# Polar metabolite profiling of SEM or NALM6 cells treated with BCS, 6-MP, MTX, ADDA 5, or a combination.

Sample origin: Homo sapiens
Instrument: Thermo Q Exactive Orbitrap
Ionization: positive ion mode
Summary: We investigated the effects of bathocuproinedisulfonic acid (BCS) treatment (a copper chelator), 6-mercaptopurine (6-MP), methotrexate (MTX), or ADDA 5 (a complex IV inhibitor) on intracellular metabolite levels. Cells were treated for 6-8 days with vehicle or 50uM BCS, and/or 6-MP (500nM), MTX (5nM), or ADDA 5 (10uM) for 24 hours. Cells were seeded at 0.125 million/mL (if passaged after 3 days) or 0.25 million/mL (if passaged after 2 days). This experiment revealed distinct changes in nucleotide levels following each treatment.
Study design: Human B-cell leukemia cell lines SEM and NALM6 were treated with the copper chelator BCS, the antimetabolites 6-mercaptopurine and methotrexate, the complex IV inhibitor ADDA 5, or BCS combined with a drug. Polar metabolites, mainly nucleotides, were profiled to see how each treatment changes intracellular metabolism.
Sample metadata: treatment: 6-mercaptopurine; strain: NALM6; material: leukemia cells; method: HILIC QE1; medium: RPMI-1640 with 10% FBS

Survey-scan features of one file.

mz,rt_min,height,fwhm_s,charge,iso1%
287.043,7.60,3.4e5,13,-,-
204.063,7.60,3.2e5,13,-,-
335.037,7.60,3.1e5,13,-,-
244.093,7.60,3.0e5,19,-,-
181.049,7.60,2.9e5,11,-,-
243.049,7.60,2.9e5,14,-,-
181.037,7.60,2.8e5,16,-,-
240.107,7.60,2.7e5,26,-,-
358.114,7.60,2.6e5,10,-,-
301.052,7.60,2.5e5,10,-,-
98.984,7.60,2.4e5,19,-,-
372.093,7.60,2.4e5,14,-,-
389.179,7.60,2.3e5,8,-,-
300.069,7.60,2.1e5,31,-,-
221.076,7.60,2.0e5,16,-,-
407.129,7.60,1.9e5,42,-,-
186.039,7.60,1.9e5,42,-,-
476.140,7.60,1.8e5,11,-,-
375.091,7.60,1.7e5,19,-,-
360.092,7.60,1.6e5,43,-,-
87.055,7.60,1.4e5,18,-,-
444.056,7.63,8.5e5,14,-,-
499.056,7.63,6.4e5,14,-,-
408.113,7.63,6.2e5,23,-,-
285.046,7.63,6.2e5,14,-,-
143.045,7.63,5.6e5,14,-,-
257.998,7.63,4.8e5,14,-,-
132.035,7.63,3.6e5,14,-,-
121.039,7.63,3.5e5,11,-,-
111.019,7.63,3.0e5,10,-,-
258.223,7.63,2.9e5,16,-,-
322.112,7.63,2.8e5,6,-,-
297.069,7.63,2.4e5,31,-,-
309.128,7.63,2.4e5,23,-,-
386.129,7.63,2.0e5,11,-,-
179.063,7.63,1.9e5,130,-,-
445.977,7.63,1.8e5,56,-,-
135.101,7.63,1.8e5,45,-,-
128.070,7.63,1.6e5,27,-,-
132.071,7.66,9.2e5,16,-,-
189.196,7.66,6.4e5,19,-,-
159.076,7.66,6.3e5,14,-,-
129.066,7.66,6.3e5,16,-,-
113.034,7.66,6.0e5,21,-,-
253.118,7.66,4.2e5,31,-,-
251.123,7.66,3.5e5,18,-,-
307.113,7.66,3.5e5,31,-,-
432.142,7.66,3.5e5,11,-,-
405.208,7.66,2.6e5,16,-,-
178.122,7.66,2.4e5,26,-,-
635.037,7.66,2.4e5,11,-,-
350.107,7.66,2.3e5,34,-,-
581.993,7.66,2.2e5,16,-,-
363.070,7.66,1.9e5,10,-,-
548.228,7.66,1.4e5,29,-,-
323.094,7.68,8.5e5,19,-,-
334.124,7.68,7.7e5,19,-,-
141.999,7.68,5.0e5,23,-,-
355.067,7.68,2.1e5,26,-,-
322.124,7.68,2.0e5,13,-,-
177.087,7.71,1.6e5,14,-,-
168.069,7.71,1.3e5,11,-,-
379.134,7.74,1.2e5,11,-,-
213.047,7.77,1.9e5,18,-,-
350.156,7.77,1.5e5,23,-,-
404.129,7.77,1.5e5,16,-,-
362.157,7.77,1.2e5,13,-,-
338.156,7.77,1.2e5,21,-,-
198.149,7.77,1.1e5,21,-,-
267.083,7.77,1.1e5,14,-,-
157.060,7.79,7.0e5,22,-,-
430.108,7.79,6.2e5,35,-,-
276.090,7.79,4.2e5,26,-,-
290.086,7.79,4.0e5,31,-,-
391.097,7.79,2.8e5,11,-,-
267.118,7.79,2.6e5,13,-,-
383.012,7.79,2.5e5,14,-,-
279.090,7.79,2.4e5,29,-,-
269.106,7.79,2.2e5,14,-,-
379.086,7.79,1.9e5,19,-,-
115.123,7.79,1.7e5,42,-,-
272.076,7.79,1.6e5,18,-,-
353.118,7.79,1.5e5,26,-,-
410.373,7.79,1.4e5,13,-,-
180.076,7.79,1.3e5,18,-,-
428.093,7.79,1.3e5,11,-,-
156.048,7.79,1.2e5,10,-,-
789.617,7.79,1.2e5,13,-,-
371.108,7.79,1.1e5,19,-,-
459.073,7.79,1.0e5,11,-,-
391.134,7.82,2.6e5,16,-,-
389.020,7.82,1.1e5,13,-,-
85.039,7.85,9.1e5,8,-,-
124.093,7.85,7.8e5,13,-,-
123.079,7.85,6.1e5,6,-,-
433.108,7.85,3.6e5,19,-,-
124.125,7.85,3.2e5,11,-,-
370.167,7.85,2.2e5,18,-,-
207.097,7.85,2.0e5,14,-,-
503.230,7.85,1.7e5,10,-,-
519.259,7.85,1.7e5,18,-,-
301.066,7.85,1.6e5,16,-,-
290.240,7.85,1.5e5,31,-,-
197.092,7.85,1.2e5,14,-,-
138.091,7.85,1.1e5,18,-,-
124.050,7.87,3.0e5,16,-,-
386.162,7.87,2.4e5,19,-,-
461.357,7.87,2.0e5,19,-,-
294.115,7.87,1.7e5,24,-,-
174.127,7.87,1.0e5,27,-,-
439.224,7.87,1.0e5,14,-,-
706.009,7.90,7.4e5,10,1,34
419.081,7.90,3.6e5,14,-,-
195.122,7.90,3.0e5,14,-,-
334.089,7.90,3.0e5,27,-,-
396.198,7.90,2.6e5,19,-,-
411.049,7.90,2.6e5,10,-,-
228.110,7.90,2.4e5,18,-,-
542.068,7.90,2.2e5,8,-,-
412.098,7.90,2.0e5,14,-,-
184.180,7.90,1.8e5,16,-,-
239.148,7.90,1.6e5,23,-,-
412.389,7.90,1.5e5,16,-,-
157.133,7.90,1.3e5,16,-,-
116.107,7.90,1.2e5,19,-,-
234.148,7.90,1.1e5,26,-,-
89.071,7.90,1.1e5,10,-,-
352.320,7.90,1.0e5,13,-,-
147.069,7.93,8.3e5,16,-,-
686.097,7.93,3.5e5,8,-,-
73.790,7.93,2.7e5,6,-,-
582.988,7.93,2.5e5,13,-,-
437.092,7.93,2.3e5,16,-,-
73.789,7.93,2.1e5,10,-,-
337.135,7.93,1.9e5,10,-,-
233.113,7.93,1.5e5,35,-,-
157.097,7.93,1.3e5,13,-,-
122.071,7.93,1.3e5,19,-,-
141.138,7.93,1.2e5,19,-,-
131.085,7.93,1.1e5,18,-,-
72.081,7.93,1.1e5,11,-,-
164.066,7.93,1.1e5,13,-,-
680.478,7.93,1.1e5,13,-,-
151.047,7.95,1.4e5,8,-,-
436.222,7.95,1.2e5,16,-,-
99.074,8.01,4.6e5,16,-,-
178.108,8.01,2.8e5,87,-,-
124.094,8.01,2.0e5,19,-,-
100.082,8.01,1.1e5,13,-,-
228.232,8.01,1.1e5,18,-,-
130.042,8.03,3.2e5,6,-,-
169.986,8.03,2.2e5,14,-,-
314.134,8.03,2.1e5,16,-,-
200.183,8.03,1.1e5,29,-,-
147.054,8.03,9.9e4,19,-,-
90.091,8.03,9.8e4,10,-,-
167.048,8.06,6.6e5,10,-,-
110.027,8.06,6.2e5,21,-,-
147.028,8.06,4.1e5,13,-,-
147.088,8.06,2.3e5,16,-,-
130.010,8.06,2.1e5,14,-,-
274.055,8.06,2.0e5,24,-,-
789.129,8.06,1.8e5,11,-,-
221.003,8.06,1.7e5,6,-,-
523.047,8.06,1.7e5,8,-,-
153.029,8.06,1.5e5,11,-,-
203.062,8.06,1.5e5,14,-,-
106.086,8.06,1.4e5,39,-,-
80.049,8.06,1.3e5,14,-,-
251.036,8.09,8.1e5,8,-,-
148.003,8.09,7.0e5,10,-,-
201.050,8.09,7.0e5,10,-,-
219.061,8.09,6.0e5,16,-,-
183.040,8.09,3.1e5,16,-,-
166.108,8.09,2.8e5,45,-,-
143.048,8.09,2.2e5,10,-,-
108.011,8.09,2.2e5,8,-,-
163.071,8.09,2.0e5,11,-,-
124.101,8.09,1.6e5,11,-,-
232.100,8.09,1.6e5,23,-,-
208.045,8.09,1.5e5,18,-,-
100.039,8.09,1.5e5,93,-,-
197.103,8.09,1.4e5,18,-,-
222.060,8.09,1.1e5,14,-,-
196.006,8.09,9.7e4,14,-,-
161.082,8.09,8.0e4,13,-,-
130.045,8.11,8.4e5,31,-,-
353.071,8.11,6.6e5,6,-,-
370.097,8.11,5.9e5,16,-,-
386.092,8.11,4.7e5,18,-,-
243.097,8.11,4.6e5,14,-,-
463.118,8.11,4.4e5,21,-,-
476.070,8.11,3.9e5,6,-,-
273.071,8.11,2.9e5,23,-,-
146.980,8.11,2.9e5,23,-,-
351.103,8.11,2.0e5,13,-,-
135.080,8.11,1.8e5,32,-,-
473.118,8.11,1.8e5,13,-,-
486.071,8.11,1.7e5,11,-,-
314.983,8.11,1.6e5,8,-,-
